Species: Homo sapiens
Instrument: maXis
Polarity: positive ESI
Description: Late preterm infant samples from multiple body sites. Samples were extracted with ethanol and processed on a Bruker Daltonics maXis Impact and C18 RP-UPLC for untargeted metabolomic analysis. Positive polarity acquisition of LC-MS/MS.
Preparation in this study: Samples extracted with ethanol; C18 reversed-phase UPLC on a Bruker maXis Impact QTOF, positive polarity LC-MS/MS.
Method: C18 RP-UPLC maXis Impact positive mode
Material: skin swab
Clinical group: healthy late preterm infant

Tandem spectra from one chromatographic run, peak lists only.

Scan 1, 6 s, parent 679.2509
'337.105' '48'; '338.109' '13'
'365.071' '3'; '365.136' '100'
'366.076' '3'; '366.138' '24'
'367.139' '2'

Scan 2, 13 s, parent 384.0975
'105.032' '19'; '149.058' '47'
'150.061' '9'; '173.032' '7'
'190.975' '4'; '199.045' '19'
'203.052' '100'; '204.056' '13'
'204.962' '5'; '218.984' '5'
'225.060' '11'; '230.000' '5'
'234.968' '6'; '236.970' '6'
'242.998' '5'; '245.998' '4'
'250.982' '8'; '254.986' '4'
'262.993' '6'; '277.976' '5'
'308.989' '4'; '355.102' '6'
'356.109' '5'

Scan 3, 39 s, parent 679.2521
'337.104' '52'; '338.105' '9'
'365.135' '100'; '366.135' '18'
'367.141' '2'

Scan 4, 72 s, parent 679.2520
'337.103' '54'; '338.104' '12'
'365.135' '100'; '366.139' '24'
'367.136' '4'

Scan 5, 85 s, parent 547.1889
'233.076' '12'; '337.104' '100'
'338.109' '26'

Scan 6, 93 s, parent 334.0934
'105.032' '29'; '106.035' '3'
'149.059' '100'; '150.061' '11'
'197.016' '2'; '215.020' '3'

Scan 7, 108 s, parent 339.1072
'105.034' '16'; '163.074' '13'
'337.101' '100'

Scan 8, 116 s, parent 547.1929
'233.076' '10'; '234.077' '2'
'337.102' '100'; '338.106' '25'

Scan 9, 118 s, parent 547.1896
'233.075' '15'; '337.102' '100'
'338.106' '24'; '339.119' '3'

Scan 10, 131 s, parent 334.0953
'105.032' '25'; '149.057' '100'
'150.062' '11'; '197.008' '3'
'215.022' '2'

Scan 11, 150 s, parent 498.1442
'97.029' '4'; '115.036' '4'
'133.047' '4'; '153.053' '19'
'154.060' '7'; '167.070' '3'
'170.056' '6'; '185.079' '100'
'186.082' '9'; '194.055' '4'
'197.078' '8'; '209.079' '9'
'211.059' '3'; '219.014' '3'
'223.054' '3'; '227.092' '7'
'232.060' '4'; '259.061' '4'
'263.087' '3'; '268.068' '4'
'281.099' '3'; '317.087' '6'
'319.062' '2'; '337.101' '3'
'351.101' '4'; '403.090' '5'
'427.091' '3'; '471.111' '4'

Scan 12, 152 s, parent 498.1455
'115.037' '8'; '133.047' '16'
'153.053' '37'; '154.062' '8'
'170.056' '7'; '185.079' '100'
'186.081' '16'; '194.054' '8'
'197.075' '8'; '206.053' '6'
'209.080' '14'; '227.088' '9'
'281.099' '8'; '283.141' '7'
'317.080' '8'; '337.096' '12'
'403.083' '6'; '471.115' '9'

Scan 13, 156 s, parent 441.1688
'149.055' '6'; '233.078' '16'
'261.064' '5'; '279.085' '6'
'371.067' '6'; '441.170' '100'

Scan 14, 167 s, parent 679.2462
'337.102' '45'; '338.105' '10'
'365.133' '100'; '366.138' '17'
'367.137' '3'

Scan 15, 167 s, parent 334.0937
'105.032' '30'; '106.035' '2'
'149.058' '100'; '150.061' '12'
'178.997' '2'; '215.022' '4'

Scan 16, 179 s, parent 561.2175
'213.041' '8'; '231.052' '36'
'232.055' '3'; '249.062' '67'
'250.065' '6'; '267.072' '2'
'387.129' '100'; '388.132' '15'
'389.134' '4'; '405.140' '4'

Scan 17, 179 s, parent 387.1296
'140.066' '6'; '171.032' '2'
'175.024' '3'; '189.044' '2'
'193.036' '5'; '195.029' '12'
'205.034' '2'; '213.042' '32'
'214.045' '4'; '231.052' '100'
'232.055' '12'; '249.062' '85'
'250.066' '12'; '267.072' '3'
'385.215' '2'; '387.131' '4'

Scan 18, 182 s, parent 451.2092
'137.059' '7'; '231.054' '13'
'233.076' '6'; '249.061' '6'
'277.105' '4'; '393.203' '15'
'451.212' '100'

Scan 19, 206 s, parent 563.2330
'227.062' '3'; '245.066' '12'
'247.091' '13'; '261.043' '3'
'263.077' '21'; '264.077' '2'
'267.154' '6'; '301.045' '2'
'301.094' '34'; '302.095' '4'
'319.033' '2'; '319.104' '100'
'320.108' '16'; '321.108' '4'
'337.104' '5'; '563.232' '9'

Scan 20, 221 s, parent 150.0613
'77.036' '15'; '95.047' '26'
'105.033' '100'; '106.036' '9'
'150.061' '3'

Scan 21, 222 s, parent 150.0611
'77.037' '17'; '95.047' '25'
'105.033' '100'; '106.037' '8'

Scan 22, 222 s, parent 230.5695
'56.965' '3'; '77.037' '8'
'95.047' '12'; '100.989' '2'
'105.032' '100'; '106.035' '13'
'116.998' '2'; '118.998' '4'
'145.015' '3'; '149.058' '58'
'150.061' '10'; '160.988' '16'
'163.027' '8'; '179.000' '45'
'180.002' '3'; '181.036' '3'
'197.010' '72'; '198.014' '6'
'215.021' '93'; '216.024' '11'
'219.012' '2'

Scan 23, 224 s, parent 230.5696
'77.036' '6'; '95.048' '9'
'105.032' '100'; '106.036' '9'
'119.000' '2'; '145.015' '3'
'149.058' '49'; '150.062' '8'
'160.989' '14'; '163.025' '3'
'179.000' '22'; '181.036' '3'
'197.011' '52'; '198.014' '4'
'215.021' '71'; '216.025' '8'
'219.012' '2'

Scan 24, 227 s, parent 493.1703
'149.059' '3'; '151.038' '10'
'179.000' '3'; '181.043' '3'
'197.012' '6'; '215.021' '9'
'233.076' '3'; '257.099' '3'
'261.122' '3'; '267.051' '12'
'273.101' '4'; '275.113' '3'
'279.137' '7'; '281.169' '4'
'283.083' '20'; '283.144' '3'
'284.083' '3'; '285.022' '3'
'285.061' '19'; '286.066' '3'
'297.146' '7'; '301.094' '100'
'302.096' '14'; '303.029' '10'
'303.102' '3'; '319.102' '28'
'320.108' '4'; '493.170' '3'

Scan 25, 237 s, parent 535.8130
'89.059' '81'; '124.079' '23'
'133.083' '79'; '144.074' '64'
'155.098' '32'; '166.088' '40'
'177.111' '70'; '221.133' '32'
'277.097' '29'; '323.149' '21'
'337.102' '100'; '347.176' '28'
'533.282' '54'; '534.263' '26'

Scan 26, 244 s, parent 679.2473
'335.180' '4'; '337.102' '64'
'338.107' '11'; '363.174' '3'
'365.133' '100'; '366.136' '23'
'367.138' '2'; '367.202' '4'
'501.176' '7'; '502.193' '2'
'633.214' '7'

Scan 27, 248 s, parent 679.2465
'337.103' '52'; '338.106' '7'
'363.175' '3'; '365.134' '100'
'366.136' '24'; '367.146' '2'
'367.207' '2'; '499.167' '2'
'501.173' '2'; '631.197' '3'

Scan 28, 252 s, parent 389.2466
'125.097' '5'; '215.024' '8'
'217.077' '19'; '227.130' '5'
'247.087' '8'; '387.150' '5'
'387.231' '9'; '389.247' '100'

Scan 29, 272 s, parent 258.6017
'95.049' '4'; '105.032' '100'
'106.035' '11'; '160.990' '7'
'163.073' '34'; '164.079' '8'
'179.001' '14'; '197.011' '25'
'215.020' '35'; '216.024' '3'
'229.038' '2'; '233.030' '5'

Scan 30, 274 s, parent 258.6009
'95.084' '4'; '105.032' '100'
'105.069' '4'; '106.035' '7'
'123.078' '7'; '163.073' '49'
'164.078' '11'; '178.999' '13'
'197.011' '24'; '215.020' '32'
'229.039' '5'; '233.032' '5'
